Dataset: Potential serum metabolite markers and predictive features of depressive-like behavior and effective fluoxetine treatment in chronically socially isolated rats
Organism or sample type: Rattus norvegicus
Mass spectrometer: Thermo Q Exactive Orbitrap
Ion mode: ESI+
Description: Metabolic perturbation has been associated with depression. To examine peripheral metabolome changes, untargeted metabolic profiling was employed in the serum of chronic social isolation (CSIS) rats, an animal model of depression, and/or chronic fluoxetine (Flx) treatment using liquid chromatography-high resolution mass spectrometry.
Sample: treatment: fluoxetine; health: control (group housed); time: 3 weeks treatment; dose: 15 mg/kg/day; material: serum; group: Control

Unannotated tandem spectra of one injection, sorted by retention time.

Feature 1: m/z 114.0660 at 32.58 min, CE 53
75.9600; 565 | 83.0658; 723 | 114.0667; 999

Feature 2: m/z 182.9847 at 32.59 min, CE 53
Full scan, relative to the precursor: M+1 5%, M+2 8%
59.0568; 608 | 62.3948; 608 | 66.6905; 716 | 91.9494; 999 | 128.3388; 708 | 161.9810; 744 | 163.6996; 704

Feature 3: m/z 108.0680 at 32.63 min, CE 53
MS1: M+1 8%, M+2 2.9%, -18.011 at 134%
51.6358; 960 | 57.5039; 931 | 72.2626; 990 | 76.5635; 950 | 102.4130; 999

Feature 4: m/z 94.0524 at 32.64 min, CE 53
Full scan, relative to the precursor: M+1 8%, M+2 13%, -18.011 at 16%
54.0344; 999 | 56.0040; 656 | 60.9409; 656

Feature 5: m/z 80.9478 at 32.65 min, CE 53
53.9979; 141 | 54.0343; 999 | 67.9514; 46

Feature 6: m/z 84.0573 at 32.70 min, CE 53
56.0501; 999 | 56.7673; 392 | 58.4154; 401 | 65.2024; 390

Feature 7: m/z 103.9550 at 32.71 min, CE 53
58.0656; 543 | 59.0732; 55 | 60.0812; 999 | 80.0714; 41

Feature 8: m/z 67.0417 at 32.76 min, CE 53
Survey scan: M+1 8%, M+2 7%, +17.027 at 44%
50.1872; 846 | 51.1696; 999 | 56.8867; 856 | 63.6203; 953

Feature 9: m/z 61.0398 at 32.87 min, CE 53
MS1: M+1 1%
54.8030; 24 | 61.0401; 999

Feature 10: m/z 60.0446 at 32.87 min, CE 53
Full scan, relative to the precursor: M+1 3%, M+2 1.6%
53.2372; 12 | 60.0448; 999

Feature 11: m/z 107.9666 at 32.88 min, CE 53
50.3366; 758 | 53.0473; 775 | 54.6455; 728 | 55.3915; 709 | 60.4873; 824 | 69.9221; 811 | 75.2305; 999 | 80.7086; 887 | 82.5231; 915 | 83.8482; 872

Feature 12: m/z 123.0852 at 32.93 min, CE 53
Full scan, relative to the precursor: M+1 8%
52.9243; 85 | 68.0577; 86 | 80.0499; 170 | 96.0751; 93 | 123.0861; 999

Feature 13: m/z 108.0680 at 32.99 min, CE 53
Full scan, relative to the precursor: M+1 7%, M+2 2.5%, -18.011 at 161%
59.2627; 999 | 71.7012; 835 | 77.1997; 763 | 94.5346; 931 | 97.6763; 914 | 103.6440; 841

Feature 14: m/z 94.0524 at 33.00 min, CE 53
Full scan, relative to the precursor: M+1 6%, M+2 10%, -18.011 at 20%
53.1672; 601 | 54.0345; 999 | 56.9528; 596 | 66.3645; 652 | 80.6787; 683 | 80.8618; 630 | 82.6422; 613

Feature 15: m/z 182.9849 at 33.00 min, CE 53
62.8781; 686 | 65.9732; 781 | 71.4373; 777 | 91.9487; 999
